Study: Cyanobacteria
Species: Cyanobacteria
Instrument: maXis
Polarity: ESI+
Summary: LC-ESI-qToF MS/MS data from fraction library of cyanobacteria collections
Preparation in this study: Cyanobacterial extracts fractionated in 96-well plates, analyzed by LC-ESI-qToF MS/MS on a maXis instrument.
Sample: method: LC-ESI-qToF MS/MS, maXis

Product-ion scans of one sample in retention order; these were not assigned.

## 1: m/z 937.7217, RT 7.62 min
203.180 3
358.059 2
398.087 3
400.673 3
413.235 3
439.376 2
465.292 2
472.996 2
479.346 36
480.352 9
481.296 4
481.362 100
481.478 3
481.719 3
482.281 3
482.311 4
482.367 35
483.369 10
488.126 2
492.472 2
493.325 3
499.378 4
500.378 5
509.165 2
629.142 3
636.366 2
821.433 3
892.048 2

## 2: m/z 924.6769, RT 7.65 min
164.151 9
311.163 8
333.143 8
348.981 8
353.150 8
375.955 8
465.151 9
465.296 79
466.293 6
467.317 9
467.543 9
468.294 9
470.173 8
471.119 18
479.359 6
481.363 41
482.298 6
482.367 24
486.093 10
530.294 8
581.357 8
677.980 5
698.747 8
789.991 6
860.394 10
922.011 100
923.001 45
924.671 8

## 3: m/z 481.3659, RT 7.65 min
109.102 9
119.088 5
146.864 5
147.122 5
158.079 5
173.129 5
175.113 5
177.166 5
189.161 10
203.147 4
204.100 5
217.156 6
217.195 5
229.220 7
265.160 4
313.253 12
314.250 14
410.727 5
421.345 6
422.354 7
423.326 5
423.359 8
439.293 5
439.365 9
447.259 5
479.349 58
479.476 7
481.363 100

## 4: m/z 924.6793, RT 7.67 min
140.986 8
197.062 8
217.196 6
226.955 6
288.931 8
328.164 7
392.307 6
409.151 8
409.228 6
419.290 7
440.232 6
465.297 43
466.305 20
467.298 8
471.227 6
479.347 16
481.363 25
482.384 7
504.814 7
553.323 7
604.777 7
789.269 7
789.989 7
921.511 10
922.013 100
922.315 7
922.623 6
923.016 21

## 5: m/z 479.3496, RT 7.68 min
96.086 4
109.100 4
109.138 4
123.117 4
133.106 4
134.110 4
135.116 4
189.163 5
199.160 5
213.161 4
265.208 5
277.002 4
279.209 5
311.237 7
313.255 8
362.120 4
366.320 4
373.202 4
410.160 5
421.340 10
422.343 6
423.358 6
424.827 4
438.993 4
439.358 6
440.333 4
476.313 5
479.350 100

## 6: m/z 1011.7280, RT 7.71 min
158.963 5
183.046 6
226.947 6
235.133 5
279.093 5
322.899 5
410.162 5
436.297 12
453.291 5
479.309 8
481.290 12
482.309 8
495.308 9
496.311 4
511.327 4
524.375 8
549.327 5
551.334 4
551.391 5
553.348 100
554.352 32
555.352 9
562.027 4
565.245 5
583.893 4
637.160 5
679.478 5
864.018 4

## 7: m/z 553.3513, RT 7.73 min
125.021 7
160.079 1
352.239 2
366.214 2
380.267 1
421.272 4
422.281 2
435.287 2
436.295 18
437.302 7
453.298 8
454.302 3
455.304 2
468.283 2
477.339 3
478.311 2
479.359 3
481.292 54
482.295 19
483.297 6
494.327 2
495.307 58
496.311 20
497.307 2
521.324 3
522.319 2
551.335 5
553.349 100

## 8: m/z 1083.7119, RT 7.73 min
125.019 2
421.266 2
434.878 1
436.294 3
437.300 2
452.684 1
453.295 2
454.305 1
470.299 1
473.472 1
479.309 1
481.293 16
482.295 6
483.293 1
495.307 5
496.313 4
497.318 1
510.298 1
521.325 2
522.315 2
551.340 2
552.339 2
553.350 100
554.355 36
555.355 8
587.347 1
1083.707 3

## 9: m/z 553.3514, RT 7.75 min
108.059 1
125.021 6
141.052 2
269.998 1
295.246 1
376.759 1
377.280 3
421.273 6
435.280 1
436.294 15
437.297 4
451.250 1
453.298 10
454.296 3
468.290 3
469.267 2
469.285 2
481.293 60
482.294 14
483.297 3
484.311 2
495.308 48
496.312 16
497.313 2
498.310 1
521.327 2
551.335 2
553.351 100

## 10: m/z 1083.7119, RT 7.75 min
125.022 2
173.101 1
421.276 2
423.266 1
436.292 7
437.300 3
451.195 1
453.304 2
463.290 2
468.282 2
478.302 1
481.291 21
482.298 7
483.291 2
495.307 11
495.413 1
496.316 5
521.326 3
522.331 2
552.345 2
553.350 100
553.463 3
554.355 36
555.356 8
556.357 2
566.344 1
596.377 1
1083.721 2

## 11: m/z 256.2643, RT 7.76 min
98.979 5
102.098 5
105.074 7
107.964 5
121.112 5
130.884 6
159.116 5
183.130 6
204.149 5
227.179 8
233.187 6
256.263 100

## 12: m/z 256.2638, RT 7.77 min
100.047 5
123.119 3
139.007 3
149.137 3
153.084 3
164.133 5
181.161 3
188.989 4
189.158 3
195.136 3
228.163 3
231.055 3
232.061 3
234.023 3
237.182 3
237.215 2
247.095 3
254.087 2
256.263 100

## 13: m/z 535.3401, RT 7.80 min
139.112 5
194.942 5
227.160 4
244.105 4
254.944 4
287.136 5
307.170 5
331.065 4
371.117 5
465.291 4
469.949 4
479.346 4
493.329 5
494.090 4
494.323 5
495.331 3
505.395 4
519.257 4
533.317 8
533.335 4
533.347 6
533.835 6
535.341 100

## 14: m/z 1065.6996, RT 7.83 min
160.087 4
295.247 4
387.215 5
394.237 6
410.304 4
416.166 5
418.280 4
421.276 5
436.296 5
439.285 4
453.295 8
481.293 11
482.295 11
495.308 8
500.218 5
535.339 100
536.196 4
536.341 46
537.344 6
551.315 60
552.312 33
553.348 82
554.353 18
555.354 7
658.522 4
819.444 4
834.364 4
1065.694 5

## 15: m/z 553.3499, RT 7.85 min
153.091 11
183.044 14
187.151 15
189.124 9
189.166 10
197.137 11
218.998 10
287.052 10
292.895 9
320.903 10
361.267 9
421.272 23
422.284 11
436.289 22
437.301 18
453.278 17
481.290 58
482.297 19
483.310 11
495.309 48
495.400 10
496.312 48
521.131 11
532.330 19
537.350 9
544.705 9
551.313 95
553.349 100

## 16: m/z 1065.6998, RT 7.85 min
242.915 5
253.136 4
288.923 4
354.873 3
421.275 3
430.911 4
431.200 4
453.300 4
462.835 4
478.296 4
481.290 23
482.295 8
495.308 9
503.151 4
535.337 92
536.345 29
536.643 4
537.344 5
550.111 3
551.313 100
552.320 20
553.351 57
554.352 26
555.354 7
568.145 4
792.447 4
1006.716 4
1065.701 5

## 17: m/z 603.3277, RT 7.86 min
149.052 7
158.965 6
192.148 6
245.076 6
309.235 5
425.343 5
459.408 6
462.258 7
463.354 6
514.785 6
534.078 5
534.161 6
535.337 100
536.207 4
536.344 44
537.337 11
551.980 7
553.342 4
601.305 6
601.378 6

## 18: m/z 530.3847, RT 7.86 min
162.092 20
164.123 23
171.114 20
187.116 19
187.148 44
195.139 30
205.122 18
215.109 20
219.171 22
253.130 19
255.125 20
301.220 22
308.214 20
340.283 20
355.266 19
381.279 31
398.735 18
399.288 100
400.287 45
405.291 20
417.309 29
439.234 18
441.323 24
453.337 28
454.061 21
454.342 51
493.326 18
530.389 32

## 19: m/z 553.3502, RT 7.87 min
125.021 8
131.091 7
167.105 7
186.134 7
288.930 7
330.924 8
366.774 8
369.240 7
422.277 8
436.292 12
451.732 7
453.293 13
463.289 7
480.488 9
481.292 57
482.292 23
483.301 14
494.355 7
495.308 35
496.307 10
497.325 7
499.306 14
521.307 13
522.318 9
532.331 8
537.432 7
551.312 81
553.350 100

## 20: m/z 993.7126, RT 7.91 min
233.954 5
288.913 7
290.207 5
299.196 5
307.069 6
335.279 5
366.899 5
398.898 5
435.177 7
448.278 6
451.126 5
463.311 7
479.249 5
482.234 5
483.402 6
507.344 5
523.382 12
535.338 100
536.338 54
536.772 6
537.350 26
538.344 5
539.354 5
555.366 5
621.343 5
701.306 5
710.167 5
811.010 6

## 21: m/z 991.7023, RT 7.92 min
233.038 5
243.912 5
288.923 5
294.112 6
315.871 6
375.292 8
433.183 6
439.356 5
444.028 6
456.231 6
466.534 10
478.331 6
481.289 7
482.278 6
502.888 8
511.323 6
523.365 5
535.340 100
536.342 26
537.345 17
539.358 5
553.355 7
554.351 6
577.821 6
585.212 5
634.866 5
648.261 6
871.394 5

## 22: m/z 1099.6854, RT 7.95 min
292.922 4
327.263 3
377.879 4
385.235 4
471.218 4
491.302 3
497.265 8
503.124 4
535.334 7
536.335 4
553.349 7
566.907 3
567.332 6
569.324 100
570.323 36
571.321 15
572.329 10
573.398 4
573.899 3
583.398 5
591.345 4
597.145 4
603.338 5
611.323 4
613.332 4
635.091 3
703.283 4
988.636 5

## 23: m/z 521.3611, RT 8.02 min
107.052 1
133.067 1
133.109 1
141.066 1
159.114 1
190.169 1
212.009 1
215.180 1
219.177 1
239.124 1
253.098 1
285.167 1
325.142 1
352.227 1
370.427 1
374.209 1
386.209 1
395.443 1
433.128 1
442.783 1
442.993 1
479.350 2
489.262 1
490.676 1
500.334 1
513.206 1
516.335 1
521.360 100

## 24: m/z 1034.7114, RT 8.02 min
313.255 1
521.360 4
522.367 2
535.240 1
535.339 100
536.342 40
537.346 11
537.439 1
538.344 4
539.354 2
542.332 1
590.346 1

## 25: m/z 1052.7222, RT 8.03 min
258.022 3
421.272 2
436.296 6
437.299 2
468.235 2
481.291 21
482.296 7
495.306 7
496.307 5
497.316 1
521.360 100
522.362 42
523.364 7
536.337 2
553.350 73
553.437 2
554.354 30
555.355 7
579.318 2
589.348 47
590.350 22
591.357 4
601.336 2
602.355 2
1019.727 7
1020.732 4
1049.673 2
1050.653 2

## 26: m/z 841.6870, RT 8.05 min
147.114 8
161.134 8
178.129 8
201.165 9
203.179 7
227.181 9
231.171 8
245.189 23
257.189 10
269.191 8
281.228 7
309.262 7
311.234 8
313.251 31
314.257 8
327.268 9
339.265 8
351.268 12
353.281 12
513.404 9
521.362 12
522.374 8
527.424 11
529.439 13
621.499 8
823.678 12
824.673 7
841.685 100

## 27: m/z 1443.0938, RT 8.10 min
189.165 11
219.173 12
245.190 17
269.185 9
311.239 22
312.241 10
313.254 33
314.254 15
327.267 15
328.272 11
339.273 14
351.268 16
365.278 15
403.337 12
421.347 100
422.352 32
433.351 9
482.374 9
521.357 29
522.359 14
841.690 9
841.763 12
901.700 17
902.709 17
903.706 10
961.744 15
1322.056 14
1383.075 11

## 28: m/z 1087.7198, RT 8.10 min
158.962 4
521.361 100
521.445 2
522.364 34
523.365 7
524.372 2
562.390 2
567.319 2
584.326 2
589.349 37
590.350 17
591.360 4
593.339 2
601.348 2
602.349 3
651.319 12
652.315 4
653.324 2
657.334 17
658.338 7
835.518 2
838.529 2
839.028 2
839.536 3
1019.731 7
1020.728 4
1021.732 3
1082.706 2

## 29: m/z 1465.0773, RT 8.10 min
217.158 5
340.280 6
444.335 5
498.926 5
503.351 15
504.354 21
505.352 8
511.855 6
521.362 22
522.373 12
526.388 5
821.435 5
906.817 7
908.244 6
911.233 7
952.165 5
965.112 5
983.712 100
984.188 5
984.709 69
985.716 49
986.087 5
986.714 17
987.740 5
1004.732 6
1020.704 6
1020.746 5
1465.089 28

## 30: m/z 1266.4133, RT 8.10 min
147.117 7
201.129 9
218.195 7
311.227 8
365.286 7
421.346 22
521.357 24
522.364 16
535.335 7
555.301 8
597.346 14
598.350 8
599.362 12
615.357 25
616.355 11
758.527 7
767.537 100
768.042 100
768.538 72
769.042 36
769.548 13
770.044 7
1014.266 7
1016.715 30
1017.220 31
1017.723 15
1018.224 11
1019.719 10

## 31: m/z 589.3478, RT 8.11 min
90.976 4
135.052 3
168.094 3
175.149 3
187.149 3
201.165 3
203.177 3
213.126 3
218.039 3
253.187 4
283.207 3
352.272 3
380.271 3
408.327 3
426.785 3
477.339 3
481.357 4
520.087 3
521.359 100
522.363 32
523.364 10
524.362 5
525.037 4
541.324 3
545.709 3
569.455 3
587.440 3
589.345 10

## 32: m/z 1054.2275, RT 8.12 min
354.288 1
481.294 6
482.296 1
495.304 4
521.361 100
522.361 33
523.367 7
525.360 2
535.333 2
553.349 29
554.354 9
555.280 2
555.352 2
582.314 1
583.326 2
589.348 56
590.349 24
591.351 4
602.335 1
805.044 2
1019.731 11
1020.736 9
1021.728 3
1022.713 2
1050.677 1
1051.655 2
1051.727 2
1052.706 2

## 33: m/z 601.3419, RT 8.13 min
133.100 3
201.044 3
201.162 4
212.140 4
243.999 4
271.196 3
312.249 6
313.171 4
422.344 4
433.361 3
487.338 6
519.361 3
521.247 3
521.357 100
521.659 4
522.364 33
523.369 7
524.403 4
535.353 3
539.376 4
540.384 3
562.306 3
563.387 3
571.385 3
582.288 4
583.338 4
585.333 4
598.486 4

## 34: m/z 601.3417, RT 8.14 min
96.095 7
121.101 6
123.082 5
181.113 5
199.146 5
201.100 6
210.135 6
259.127 5
260.112 5
343.191 4
359.220 5
373.209 6
421.342 9
477.295 6
505.319 5
519.330 3
521.359 100
522.363 42
523.366 8
535.353 5
541.226 7
569.373 4
581.357 5
583.336 9
584.278 5
599.384 4
601.341 11

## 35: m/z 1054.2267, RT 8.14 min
234.197 2
258.015 2
421.293 2
421.338 1
437.299 2
481.289 5
482.296 4
495.309 3
496.312 2
515.314 2
521.360 100
522.362 45
523.364 6
553.350 31
554.352 14
555.271 2
555.355 3
556.275 2
589.348 53
590.352 21
591.349 7
592.352 1
804.544 2
1019.725 7
1020.731 9
1021.736 6
1050.650 2
1051.684 1

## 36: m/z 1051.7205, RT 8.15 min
148.128 2
294.013 2
421.338 2
437.303 2
453.307 2
481.292 10
482.297 2
521.360 100
522.360 39
523.365 9
524.367 3
553.348 27
554.352 13
555.358 3
556.355 2
562.372 2
579.314 3
580.304 2
580.342 3
581.307 2
583.329 2
584.332 3
589.347 62
590.352 20
591.350 9
1019.726 9
1020.733 5
1021.723 3

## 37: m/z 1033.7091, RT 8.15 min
135.042 3
189.177 3
229.199 4
253.193 3
330.233 3
422.135 3
471.331 3
497.262 3
519.338 3
521.358 26
522.361 8
523.369 4
528.541 4
532.313 3
535.339 100
536.341 40
536.901 4
537.338 31
538.342 15
539.344 6
540.344 3
552.349 4
563.340 3
574.391 3
589.344 9
757.949 5
759.012 3
785.521 3

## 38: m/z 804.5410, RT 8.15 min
243.101 3
259.134 4
303.130 4
305.136 4
305.905 4
305.936 4
309.084 3
309.133 4
423.375 4
436.278 4
439.368 4
451.178 4
512.444 4
521.359 100
522.361 27
523.366 4
524.368 6
539.367 4
556.793 4
558.348 4
579.333 3
588.148 3
589.344 26
590.340 14
591.359 3
601.335 5
609.332 4
626.265 4

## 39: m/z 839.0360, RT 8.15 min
133.102 8
158.964 9
162.135 7
217.161 9
227.109 8
312.245 8
313.252 10
345.243 11
353.289 16
381.035 8
383.308 9
405.315 12
421.344 7
430.258 7
511.746 7
521.358 100
522.363 29
523.367 9
524.365 11
528.431 7
562.401 7
623.518 9
651.323 9
652.321 7
657.337 13
659.347 8
823.684 11
825.657 7

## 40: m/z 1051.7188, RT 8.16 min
163.148 3
171.122 2
248.158 2
251.931 2
312.249 3
468.407 2
481.290 8
482.291 4
496.318 2
521.360 100
522.361 39
523.371 11
524.368 2
553.349 35
554.350 13
555.280 2
579.320 5
583.323 3
584.332 2
589.349 41
590.352 16
591.353 5
592.348 2
601.342 4
657.326 2
1019.736 4
1020.733 3
1021.726 2

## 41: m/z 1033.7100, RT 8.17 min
185.050 4
273.124 5
311.234 5
313.249 4
314.169 5
326.166 4
383.293 5
397.017 4
401.383 5
428.177 4
430.920 4
490.844 4
493.320 5
513.351 4
521.356 17
533.320 4
535.112 4
535.341 100
536.343 54
537.335 48
538.341 11
539.327 8
547.336 5
553.286 5
553.340 7
589.352 9
784.079 6
789.046 4

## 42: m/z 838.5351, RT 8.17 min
187.154 8
245.191 9
295.233 8
309.260 8
313.252 11
337.032 8
338.978 9
340.280 10
341.258 9
343.228 8
349.201 8
364.077 9
368.171 8
403.283 7
435.348 8
463.355 8
473.209 9
516.762 11
521.358 100
522.365 33
603.870 10
605.517 10
653.334 8
657.341 11
658.332 9
661.356 8
824.675 9
835.487 8

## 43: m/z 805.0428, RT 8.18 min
149.133 7
220.193 9
236.099 9
301.169 7
306.895 9
307.184 8
307.919 10
310.118 8
313.259 7
383.285 7
491.382 7
501.827 8
503.358 8
503.921 8
516.241 8
521.361 100
522.364 34
523.378 7
531.414 7
536.327 7
582.336 9
589.352 66
590.358 14
591.346 19
597.348 9
619.293 7
768.529 7
802.493 7

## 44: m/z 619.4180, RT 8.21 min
107.085 6
121.101 4
148.079 6
191.103 5
197.093 5
197.999 6
217.190 5
241.858 6
261.143 5
317.206 5
347.169 5
372.279 7
487.329 7
488.344 6
519.102 6
519.179 5
521.163 5
521.359 100
522.364 26
523.366 11
530.358 5
578.964 6
589.392 5
601.329 6
616.391 5
617.405 6
617.717 5
619.417 23

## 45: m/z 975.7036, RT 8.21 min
148.121 6
163.072 6
218.159 5
227.190 6
299.123 5
321.267 7
421.345 14
423.353 7
461.308 5
477.334 100
477.869 5
478.337 48
479.336 6
479.374 6
480.355 5
481.312 7
481.367 16
495.340 10
496.348 6
509.353 5
521.294 5
521.358 61
522.361 26
523.364 7
592.441 5
687.167 5
869.508 6
885.355 5

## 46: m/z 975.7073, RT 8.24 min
235.023 7
283.261 6
353.198 6
362.926 6
377.233 6
397.278 5
400.107 5
403.174 6
410.856 6
421.345 10
477.335 52
477.451 5
478.332 18
479.342 9
480.338 8
481.359 22
482.368 11
482.846 6
495.346 8
515.137 5
521.359 100
521.426 6
522.364 44
523.368 14
682.865 6
729.846 8
867.771 6
901.715 5

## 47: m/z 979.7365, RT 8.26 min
173.025 6
196.060 7
200.951 7
229.198 7
301.165 7
439.143 7
447.048 7
461.193 7
477.332 16
479.346 14
481.366 41
482.366 15
483.372 15
489.365 6
492.176 6
500.383 7
503.353 10
521.358 100
521.563 7
522.361 48
523.368 10
524.362 10
527.626 6
562.386 7
703.326 8
848.752 8
878.475 7
977.690 10

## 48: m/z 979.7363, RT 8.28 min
156.090 4
189.166 4
327.180 4
346.917 3
363.283 4
381.230 3
421.344 4
463.183 3
477.321 10
478.248 3
478.334 4
479.115 4
479.342 9
480.851 4
481.363 22
482.366 6
485.040 4
485.277 3
486.369 4
503.351 6
518.241 3
521.256 5
521.358 100
522.363 39
523.364 14
523.433 5
862.599 3
979.734 5

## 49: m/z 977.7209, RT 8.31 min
147.117 1
191.139 1
212.125 1
288.921 1
340.996 1
461.299 2
462.337 1
463.348 2
465.219 1
477.338 4
478.337 3
479.348 13
480.348 3
481.362 4
482.365 2
497.354 1
503.366 1
520.777 1
521.359 100
522.359 41
523.364 8
523.464 1
524.377 2
562.373 1
563.387 2
746.523 1
746.828 1
975.686 1

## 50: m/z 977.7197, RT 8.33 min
247.127 1
478.326 2
479.349 14
479.489 1
480.350 4
481.355 2
482.362 1
520.409 1
521.239 1
521.359 100
522.244 2
522.362 39
523.366 7
524.367 2
562.394 2
563.386 1
977.712 2

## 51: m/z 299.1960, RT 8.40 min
97.995 7
119.081 5
133.099 4
141.071 4
143.013 4
145.106 7
147.120 5
157.024 7
172.141 5
175.144 5
181.040 4
182.105 4
189.100 4
197.129 4
216.885 5
219.133 4
220.213 5
227.181 4
229.159 5
238.226 4
239.154 5
253.079 6
258.279 4
275.041 5
289.190 5
297.256 22
299.196 100
